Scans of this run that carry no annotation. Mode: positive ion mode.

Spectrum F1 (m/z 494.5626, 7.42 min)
89.0368 51
121.9728 95
164.9246 79
176.0490 61
177.0025 56
177.9507 45
190.8312 61
233.1457 36
238.8967 68
242.2695 98
270.3061 92
270.3371 49
271.1287 80
274.8172 49
278.9223 64
312.9039 109
315.9637 52
319.2159 68
322.0815 61
343.1840 42
343.2098 64
344.9651 55
359.1233 94
360.0204 42
377.0168 55
390.2510 70
399.7927 37
435.2064 67
437.1392 64
455.7754 107
456.8582 34
478.8332 89
492.5632 43
494.5617 999

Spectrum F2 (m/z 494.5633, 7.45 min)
81.0516 72
102.0305 85
134.9870 61
152.0673 86
164.9655 75
175.0271 61
176.0543 68
223.0847 80
228.7711 41
233.0305 78
242.2757 111
243.2892 58
244.8981 57
249.1349 58
267.1727 71
268.1517 38
270.3115 111
273.7966 52
290.9791 69
291.1012 95
321.2296 54
327.2253 41
337.0907 46
341.8302 60
366.0506 66
378.2223 61
381.1624 72
382.3276 57
388.0198 45
421.2513 91
436.0677 60
437.1228 65
457.2919 80
494.5630 999

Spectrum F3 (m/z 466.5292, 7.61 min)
107.0678 74
133.0724 90
176.0462 67
198.9487 85
221.9991 61
240.9381 57
242.2759 82
258.8098 44
268.8485 64
270.2945 73
271.3119 60
312.3097 52
345.2382 73
411.1768 64
421.4141 61
430.3120 45
435.9013 67
462.1505 45
466.5312 999

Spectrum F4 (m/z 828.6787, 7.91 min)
124.9883 87
161.0211 120
176.0515 112
184.0634 999
186.0650 130
206.0806 118
249.8568 95
260.9441 139
261.1432 89
267.1106 95
274.8104 95
302.0247 87
334.1694 77
360.7938 77
400.7588 120
408.8781 126
426.8015 75
466.9878 114
481.4725 116
483.0616 85
499.1451 75
509.7804 100
524.0532 87
536.6661 77
564.0339 81
576.6430 83
602.7576 81
612.7451 77
627.7957 77
632.3864 85
707.1135 95
709.5260 120
730.2790 85
744.4975 87
765.6276 81
826.6545 99

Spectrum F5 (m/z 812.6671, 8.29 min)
73.9841 133
86.0804 145
104.0912 166
134.0097 161
140.0536 142
149.1199 154
154.9986 133
158.9541 168
163.9557 156
165.0803 145
165.1109 128
174.1967 124
184.0613 999
185.0695 142
194.0246 154
202.1469 133
207.9912 205
233.0727 124
251.1973 126
265.2619 142
308.2895 126
323.1132 203
337.2684 259
338.2629 142
389.3794 133
389.4343 145
424.8284 147
473.0820 138
474.3684 203
496.9314 170
511.8382 138
669.6117 168
720.7429 140
725.4523 126
726.5128 161
741.0194 161

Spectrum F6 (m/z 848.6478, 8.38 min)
90.9549 114
111.0646 197
162.0377 177
184.0626 999
211.0387 149
233.0179 119
246.0407 119
255.9551 121
285.2322 116
305.9270 116
339.9357 129
354.2794 164
398.3703 137
420.9200 157
422.3160 149
448.8453 129
464.8764 119
493.0788 134
494.5726 131
533.7266 134
549.9030 131
550.6118 114
573.5011 131
592.5613 152
645.6170 116
656.9962 137
659.6096 144
660.6189 116
673.0364 164
729.8972 126
737.1925 116
766.9844 137
767.7994 131
794.5789 129
808.0015 185
845.0942 124

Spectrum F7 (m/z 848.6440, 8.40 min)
86.0749 121
120.9729 98
124.9861 138
134.9850 102
140.8852 100
184.0609 999
190.0053 117
199.9790 125
228.0918 104
233.0970 102
247.1429 140
248.2380 127
270.9650 100
274.8203 96
288.8665 83
293.1497 123
302.8060 83
317.9489 90
382.9532 92
400.8437 123
415.0880 86
429.8872 108
443.8603 79
464.9238 96
490.6762 81
534.6505 115
549.2928 81
589.5604 90
603.5485 88
640.2945 85
703.4496 79
728.5502 90
733.5004 94
794.6074 129
808.0115 88
844.6085 92

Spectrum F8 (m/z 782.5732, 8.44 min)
87.0387 128
104.1014 176
121.0872 119
184.0614 999
189.1502 166
208.8784 122
228.9393 176
256.8148 147
260.8543 171
286.7116 174
293.8650 119
306.2858 144
311.2426 160
321.1437 149
328.9245 130
337.0984 152
337.2729 174
358.0728 193
361.2697 193
376.7156 138
415.0111 152
420.1540 155
437.2055 155
441.3010 136
455.8727 136
473.0000 160
480.0386 163
512.2432 119
582.5921 122
593.3751 119
606.5706 125
643.6014 168
650.5974 128
726.4379 136
769.5969 152
782.5690 176

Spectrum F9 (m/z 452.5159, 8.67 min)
103.9901 123
106.0620 112
134.9850 105
142.9362 121
149.0204 114
150.0171 146
150.0707 82
175.1346 125
184.8748 107
185.8775 46
207.1378 114
211.0272 93
214.2421 134
224.0683 105
228.2178 159
228.2659 157
269.8762 127
274.1845 143
280.9109 66
301.3169 141
347.7395 102
364.0977 130
393.2094 98
452.5154 999

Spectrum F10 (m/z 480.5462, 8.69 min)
90.9625 155
123.0245 139
147.0031 81
162.0570 91
168.0231 112
177.0975 95
183.0654 68
196.9598 52
209.9398 118
222.0967 83
242.2751 159
242.8394 72
256.2905 128
293.1326 72
300.8132 74
320.2891 132
322.0562 103
337.1230 122
337.1705 122
337.2216 143
359.0249 81
419.0583 60
460.3571 157
462.4975 74
474.0249 95
476.5645 50
478.5281 149
480.5491 999

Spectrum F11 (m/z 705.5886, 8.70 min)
72.0370 119
90.0338 136
90.9606 161
96.1118 98
105.1242 136
134.9839 104
150.9927 129
166.0549 123
166.0856 102
184.0628 999
185.0683 106
190.0217 115
218.9173 95
226.9492 112
244.8366 100
252.9078 170
253.0976 134
255.2274 138
280.2582 95
339.2920 157
340.2877 131
343.2167 136
366.3468 148
375.1851 95
399.2041 131
414.7639 117
423.3299 117
463.1807 121
535.7954 106
558.5563 119
560.5408 102
561.5201 98
614.5571 98
672.2065 110
699.6373 93
703.4505 121

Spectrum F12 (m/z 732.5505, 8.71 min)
86.0748 89
104.0888 110
119.0936 133
133.0677 108
140.0487 123
157.0323 90
184.0027 94
184.0622 999
185.0640 89
190.0052 100
195.0949 139
250.9074 96
266.8442 94
268.1577 104
292.2857 117
321.1364 89
322.8165 94
323.3525 115
324.2611 119
326.8976 90
335.2531 92
337.2654 108
340.3501 90
367.9313 114
392.2939 94
394.1757 110
400.9059 108
422.3080 102
435.1667 104
440.7204 98
495.2310 92
524.5310 108
531.0526 92
567.3102 104
653.0585 92
732.5505 125

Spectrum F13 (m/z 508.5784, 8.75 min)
85.0779 58
115.9489 66
132.9691 67
137.0463 87
138.8888 61
140.1263 42
169.0192 69
175.1004 45
176.0698 71
179.9077 75
184.8747 47
186.9755 58
225.9888 50
231.9085 45
242.8332 61
250.9923 55
254.2468 53
256.2924 165
258.2694 60
264.8992 85
264.9218 55
270.3073 80
271.2527 76
275.1201 76
277.1550 65
282.3186 64
298.2259 75
365.1339 45
372.2182 55
420.7895 48
454.7313 48
475.0511 60
490.5262 43
492.5359 58
506.5570 58
508.5793 999

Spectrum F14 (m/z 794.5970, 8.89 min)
71.8853 96
97.0811 96
107.0698 106
111.0982 111
123.0995 91
136.8882 86
146.9671 85
184.0621 999
185.0630 109
194.9979 86
198.9599 90
277.1057 81
318.1618 103
337.8866 90
342.3006 101
347.7879 86
355.2421 93
355.3170 117
385.2052 96
387.2094 99
394.8987 96
397.1774 91
459.8714 85
473.2163 98
473.3979 88
480.5267 99
494.5672 147
566.1371 99
569.3486 93
589.5463 109
605.4012 91
605.5421 301
606.5507 153
607.5586 91
683.6458 108
733.5008 86

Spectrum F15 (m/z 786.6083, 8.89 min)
120.9538 120
124.0730 107
125.1218 97
139.1703 86
149.1443 103
184.0609 999
184.8776 130
185.0650 103
207.9915 81
218.9910 107
234.0937 97
246.2219 80
270.9650 120
301.1170 86
312.1060 108
322.2634 102
337.2626 91
340.2807 80
345.3380 117
352.2736 178
354.3397 80
364.3636 95
365.3015 110
390.8795 83
466.5457 95
530.0412 88
591.6865 93
603.5299 83
605.3816 90
605.5518 442
605.6458 112
611.4274 119
621.1345 102
643.5838 105
678.3907 80
691.7364 80

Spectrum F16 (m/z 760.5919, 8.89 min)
86.0749 165
124.0831 107
184.0640 999
186.0635 206
200.8432 90
203.1233 142
226.9434 97
233.0819 142
265.9164 93
267.8878 90
286.9878 113
315.9883 93
319.8697 90
337.0965 92
339.2821 179
340.2842 105
385.1233 95
389.9446 90
395.4084 156
397.9900 92
398.8907 92
410.9270 121
413.0333 92
413.1545 107
420.9368 146
422.7129 103
439.8615 95
466.5414 142
573.4732 99
618.3038 101
619.5952 101
650.9069 111
669.5760 101
691.4269 93
728.3951 93
758.4483 115

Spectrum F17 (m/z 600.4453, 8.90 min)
89.0405 135
93.0260 117
117.0521 97
151.0612 90
162.0413 84
162.9873 111
165.0752 97
168.0283 111
176.0093 84
176.0568 100
179.0592 122
180.0634 121
184.8761 131
189.0420 99
197.0671 289
199.0749 95
207.0510 179
208.0545 183
225.0676 999
226.0695 393
227.0757 91
233.1790 100
270.9191 91
270.9682 95
282.1349 97
283.1446 91
296.1151 111
299.1445 88
300.8030 108
337.1853 95
347.7285 90
365.1608 95
411.1728 100
417.1562 88
455.3254 113
545.3167 93

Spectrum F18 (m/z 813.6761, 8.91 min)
63.0552 62
104.0912 57
126.0441 80
162.9848 72
167.1224 75
168.0438 64
176.8147 60
184.0610 999
197.0315 67
204.0792 75
207.9874 86
215.1627 57
241.0770 60
253.2812 65
259.0913 61
265.2604 56
277.1057 74
305.0971 67
308.2861 109
323.1111 77
337.2646 196
338.2730 59
339.2836 62
365.2976 64
376.1139 57
397.1258 71
466.0090 69
474.3816 62
475.3722 65
527.3488 62
629.5530 117
631.4272 58
631.9068 68
639.3644 61
681.2101 61
811.5931 64

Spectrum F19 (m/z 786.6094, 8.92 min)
81.0122 108
120.9516 120
125.0801 105
135.1098 145
167.0248 87
173.1252 112
184.0628 999
186.0651 99
190.0109 112
207.9949 103
212.0277 108
244.8357 91
283.0977 103
303.3080 94
313.2625 105
337.2802 89
339.2837 206
356.8588 94
359.1984 98
374.8889 103
380.2156 91
391.3236 96
446.9693 106
462.3001 98
495.5986 98
502.1878 108
519.2407 98
546.6406 87
598.6359 91
603.2264 108
603.5269 256
605.3891 105
605.5473 570
643.6021 133
667.4736 105
782.5666 98

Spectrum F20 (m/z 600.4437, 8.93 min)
125.0662 62
133.0495 71
147.0009 66
151.0627 171
161.0464 59
170.0678 56
179.0562 259
181.0778 62
189.0441 99
189.2198 69
197.0708 104
207.0568 271
208.0661 56
209.0394 55
209.1055 55
215.8019 67
225.0661 999
225.0959 91
226.0702 236
227.0602 50
228.9093 60
243.0722 97
244.0898 70
247.0274 63
273.9642 64
281.1396 151
282.1454 67
299.1393 87
300.1484 57
332.0254 53
347.1913 57
352.8445 60
411.2616 50
417.2173 52
547.4590 68
584.3353 53

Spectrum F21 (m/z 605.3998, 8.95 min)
96.9009 74
143.0385 83
148.0343 77
151.9985 64
152.0696 65
160.8193 80
161.0424 112
163.0558 84
179.0584 160
179.0885 74
189.0447 117
197.0697 114
206.8776 147
207.0536 107
225.0663 446
226.0689 194
244.9165 80
251.1941 90
252.9111 70
295.0316 73
310.8428 75
321.1197 157
323.1453 80
378.1909 68
381.1470 75
407.2799 82
433.2504 65
458.3505 79
489.3219 130
493.2719 353
494.2829 84
545.3801 369
547.3917 73
571.4230 73
598.2856 74
605.3995 999

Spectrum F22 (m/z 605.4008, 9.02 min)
107.0020 84
109.0810 93
151.0632 96
152.0648 93
161.0521 149
176.0200 90
179.0539 96
189.0414 143
197.0682 110
197.0996 95
207.0574 249
208.0613 167
216.9102 87
223.9615 92
225.0670 641
226.0678 240
265.0549 105
295.1207 86
312.7492 87
321.1294 95
337.0979 86
403.2823 101
431.2489 107
433.2505 294
434.2539 87
434.8894 101
466.5374 96
473.3852 108
489.3167 108
493.1502 114
493.2685 213
494.2730 93
494.3075 89
545.3754 251
546.3766 182
605.4019 999

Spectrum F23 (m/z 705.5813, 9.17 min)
80.9245 87
82.9258 100
89.0424 212
157.0698 77
184.0621 999
184.8776 82
190.1096 121
194.0884 84
226.9404 73
227.1891 98
233.0146 80
244.8389 89
287.0046 87
310.2720 75
314.8726 87
323.9036 86
338.9435 77
339.2906 73
362.9193 98
364.2498 75
382.8639 87
395.9304 86
396.9120 98
438.2828 89
445.2186 84
494.5582 82
495.3863 80
503.2978 86
504.3062 79
512.9950 112
559.5392 112
587.0583 79
595.3963 96
629.7750 82
663.4380 100
685.4558 79

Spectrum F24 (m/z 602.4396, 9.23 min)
57.0817 102
119.0350 98
133.0467 102
134.9920 98
137.0836 100
155.1669 105
161.0471 176
165.0803 81
166.0831 83
179.0551 241
189.0431 105
197.0703 146
197.1469 133
203.0779 86
207.0555 257
208.0629 81
225.0656 999
226.0701 241
230.1049 84
265.0612 88
270.9705 114
281.1309 327
282.1335 148
299.1572 127
321.1259 86
338.1898 112
369.9247 98
400.0826 84
434.2426 102
448.7067 88
473.3329 96
490.3044 169
494.2712 86
545.3715 186
600.4207 165
602.4336 451

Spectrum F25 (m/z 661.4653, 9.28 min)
149.0376 128
174.9246 91
184.8763 103
197.0754 89
208.9965 110
223.1234 89
225.0679 170
226.0677 100
227.0701 170
227.1174 103
230.2379 91
233.0215 86
236.8487 112
237.1302 103
242.8368 89
290.1253 88
297.1324 103
307.0660 86
337.2003 88
354.1717 98
361.0135 95
420.7293 96
437.2065 89
489.3270 91
491.3378 96
495.2629 89
495.4399 88
495.6523 86
496.2589 91
549.3373 107
557.8154 89
607.3746 142
618.2303 114
659.5224 177
659.8032 95
661.4661 999

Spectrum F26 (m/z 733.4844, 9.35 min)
95.0659 91
100.8828 74
125.0550 81
134.0028 74
140.0558 78
146.9477 81
151.0929 85
172.1221 78
183.9326 104
184.0638 999
184.1106 107
185.0608 103
206.8793 85
218.9146 74
235.0877 96
269.0864 92
279.0747 128
280.1485 82
289.1572 99
290.1451 78
297.0890 125
298.0901 81
302.8164 76
309.2606 82
323.1131 93
326.0356 80
340.2828 76
385.2284 77
410.2218 76
530.9611 80
561.3429 164
621.3558 110
673.4633 125
674.4557 77
731.5240 117
733.4869 651

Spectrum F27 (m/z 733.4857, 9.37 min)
113.1171 158
140.0536 158
162.0825 133
177.0977 121
184.0617 999
185.0649 145
207.0894 127
215.0578 127
216.9116 131
233.0273 108
233.0714 125
235.0925 113
263.3197 115
269.9417 115
279.0779 182
297.0910 303
299.0937 108
299.9521 129
309.2958 115
310.2650 121
339.2882 117
339.3243 115
340.3138 119
350.9079 113
417.2864 137
435.8890 121
451.3849 111
466.6961 139
519.3406 143
561.3340 207
621.3658 195
622.3787 205
673.4562 158
730.5141 160
731.5204 117
733.4855 719

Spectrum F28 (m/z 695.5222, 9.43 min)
77.0442 115
81.0552 117
122.0826 119
158.9467 109
159.0018 192
164.0538 141
166.0833 147
215.1162 109
218.9058 117
226.9345 124
228.1303 117
246.1389 109
247.1275 151
256.1272 268
274.1368 190
278.1360 119
282.2657 111
292.1508 264
293.1534 132
296.9883 113
311.2989 147
320.1425 999
321.1487 236
322.1468 232
323.1456 121
337.0504 117
338.1620 115
360.3374 158
376.2035 198
394.2828 126
396.3500 119
398.3670 128
504.6636 115
506.1876 113
661.4429 124
692.4741 124

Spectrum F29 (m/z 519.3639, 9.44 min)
97.0459 80
134.9909 68
147.0009 54
158.9492 62
165.0013 59
168.0284 59
181.0377 53
182.0395 52
184.8722 59
214.0882 51
233.1700 67
255.0467 48
258.0047 68
270.3032 91
277.0992 49
290.0472 51
298.3396 55
321.2259 84
340.7981 55
351.1736 55
361.1341 49
363.1884 60
371.4215 57
407.2386 148
408.2384 128
408.3240 68
408.8906 53
414.2383 51
474.5017 55
503.4496 67
516.5493 51
517.2860 61
517.3533 65
517.4985 51
517.5355 57
519.3651 999

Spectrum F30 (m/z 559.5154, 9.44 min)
85.0468 126
124.9217 124
169.0362 113
182.1951 78
184.8797 204
199.0582 103
208.8814 103
216.9156 99
218.9117 204
234.9798 82
242.8583 122
250.0959 94
284.7997 69
296.8855 92
297.9792 78
308.0036 107
311.2954 118
313.0587 126
313.1572 94
321.2295 78
323.9359 118
324.8883 122
336.8352 82
347.1210 101
353.2629 82
357.1858 84
379.2241 107
415.3719 103
426.1820 76
441.3681 92
444.3048 73
488.4115 94
503.3426 71
542.3918 88
557.4254 132
559.5142 999

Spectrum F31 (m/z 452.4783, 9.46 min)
87.0258 57
88.0527 59
103.9920 70
124.0212 70
132.9762 65
150.9954 49
184.8776 66
186.2128 90
198.2065 50
200.1935 98
226.2553 56
228.2262 95
228.2663 62
229.2194 99
230.2439 56
234.1091 61
242.2392 52
243.2769 61
243.8353 61
254.2790 76
256.2589 62
257.2563 60
258.2699 73
284.2903 51
312.3135 63
336.7076 50
339.2916 62
347.0804 55
351.2222 62
352.8821 77
392.1740 54
416.7751 65
431.3317 60
436.4830 52
450.3553 67
452.4794 999

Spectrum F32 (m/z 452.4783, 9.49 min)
82.9258 67
83.0671 70
97.0478 74
102.0726 78
103.9960 69
121.8718 49
128.0544 49
134.9863 49
144.1201 59
184.1944 78
184.8843 62
198.2008 62
200.1880 87
201.1899 48
226.2467 61
228.2237 190
246.1003 63
252.8797 52
254.3138 45
255.7869 75
256.2602 117
258.1356 66
282.3090 56
282.8103 49
284.2891 61
298.3121 44
308.8554 56
321.0441 49
338.9253 54
344.8358 68
408.4398 86
427.8539 53
428.3063 47
452.4787 999

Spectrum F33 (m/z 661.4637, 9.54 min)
104.9837 32
118.8400 33
122.0452 32
124.1651 36
127.0708 46
163.0636 36
175.1217 49
176.0569 53
179.0561 78
190.0466 33
207.0538 88
211.1603 34
225.0661 242
226.0711 92
243.0707 50
245.1128 31
276.2593 38
300.8033 33
302.7976 33
327.0706 32
355.2048 32
371.2261 37
379.2242 36
419.2082 36
480.3787 32
489.3185 82
489.4182 32
490.3200 40
495.2639 49
549.3406 106
551.3408 37
601.4401 191
602.4396 103
649.5690 34
659.5679 33
661.4631 999

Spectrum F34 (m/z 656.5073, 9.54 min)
45.9380 52
79.0326 55
86.0454 49
103.0210 53
122.0540 48
124.0677 56
133.0492 48
135.0244 53
136.0475 54
161.0467 131
163.0610 56
164.0806 48
179.0615 244
180.0600 73
189.0389 90
191.0593 50
197.0697 63
207.0557 310
207.0895 64
208.0576 49
215.0812 57
216.0357 64
225.0672 999
226.0711 236
227.0768 54
228.0800 64
243.0778 289
244.0817 98
244.9323 50
264.1138 63
292.0992 49
337.1952 69
355.2061 243
455.3087 57
545.3589 51
601.4412 80

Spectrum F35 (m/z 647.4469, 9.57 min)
136.0705 102
155.1570 110
170.0132 98
181.0375 223
181.0710 102
191.0618 100
196.1125 89
209.0622 104
213.0641 98
216.9099 114
218.8908 142
221.9160 100
233.0210 95
251.0491 98
253.0631 106
254.8115 93
257.0632 93
333.3159 127
337.0962 125
337.3165 100
353.2177 89
359.2057 108
367.8093 93
384.9747 93
422.2385 104
423.1956 210
509.3136 100
517.3034 119
535.3232 320
536.3265 307
560.6349 104
598.3146 97
621.4362 97
641.5927 91
645.3748 104
647.4486 999

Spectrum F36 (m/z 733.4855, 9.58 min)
49.9007 66
138.1191 67
169.1512 68
177.0500 57
184.0612 314
185.0636 149
189.0775 104
216.9130 56
239.0821 121
251.2729 61
257.0895 58
261.0715 116
262.0725 60
263.1228 71
279.0795 171
289.1302 61
293.1667 75
297.0902 180
298.0984 101
298.9578 56
306.1374 91
353.1503 84
354.1562 57
442.0613 56
502.7402 62
536.5229 59
561.4450 58
589.5557 60
623.3887 101
661.4678 67
669.4258 98
673.4701 131
674.4646 67
730.5293 90
731.5281 94
733.4839 999

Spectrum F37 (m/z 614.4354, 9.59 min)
78.8717 73
118.0695 80
133.0678 91
137.9486 79
166.0934 103
168.9832 94
175.0637 71
191.0234 107
205.1342 77
207.0664 76
218.9085 85
221.0762 83
227.1919 74
239.0839 80
243.9343 86
252.9585 94
255.0496 76
261.9503 76
267.0814 80
289.2485 86
293.1633 79
299.9313 103
315.0630 83
329.2418 85
333.0633 80
372.1697 91
386.7751 74
394.8116 82
419.8321 74
430.1470 105
444.1871 80
502.3122 230
503.3118 113
521.2279 80
593.6425 76
614.4353 999

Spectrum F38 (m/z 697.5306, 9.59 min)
140.0605 98
166.0831 100
187.0219 105
187.0817 103
200.1112 96
200.9445 105
202.0818 108
209.0392 95
225.0038 101
233.1243 110
236.0871 107
246.1425 167
249.0718 101
260.1740 103
266.2730 112
274.1393 140
282.2687 117
284.1389 107
292.1468 128
302.1324 132
303.1313 150
309.2746 98
320.1433 999
321.1446 221
337.2677 167
338.1560 172
376.2115 164
412.2537 96
437.2191 100
506.3549 101
519.3674 101
528.3231 134
588.3510 112
615.1834 96
640.4446 277
641.4470 130

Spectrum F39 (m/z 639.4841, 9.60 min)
100.0936 133
107.0739 129
135.0659 158
147.0707 131
156.0523 190
161.0477 190
162.0444 143
163.0590 219
177.0738 124
179.0568 274
181.0379 767
181.0757 118
191.0553 223
193.0365 228
207.0546 295
208.0592 143
209.0681 299
210.0787 137
211.0464 215
213.0740 124
225.0668 818
235.0510 223
236.0443 122
239.9762 129
243.0843 196
253.0638 999
254.0619 164
268.2197 145
271.0690 223
301.2031 124
314.1744 124
324.1575 131
361.3000 141
454.3205 133
467.5379 122
636.4533 139

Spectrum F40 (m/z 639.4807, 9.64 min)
58.9263 143
127.9575 123
140.8192 148
152.0647 173
161.0473 212
163.0623 225
175.9407 150
177.0711 271
179.0581 141
181.0377 246
184.0515 191
189.0426 212
193.0426 171
207.0535 385
208.0621 296
209.0748 221
211.0628 173
225.0651 414
226.0806 148
235.0524 250
253.0618 999
271.0772 212
283.2512 180
297.1319 127
311.2846 130
314.1831 157
326.3336 125
332.2063 134
337.1158 134
398.3220 257
400.3410 180
405.9971 155
426.3113 207
467.5680 130
546.6032 155
556.4866 125

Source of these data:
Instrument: maXis
Study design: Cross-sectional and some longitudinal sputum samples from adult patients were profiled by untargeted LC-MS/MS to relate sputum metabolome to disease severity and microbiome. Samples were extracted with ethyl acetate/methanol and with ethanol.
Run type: blank
Method: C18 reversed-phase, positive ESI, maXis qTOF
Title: Cross Sectional CF Sputum Samples
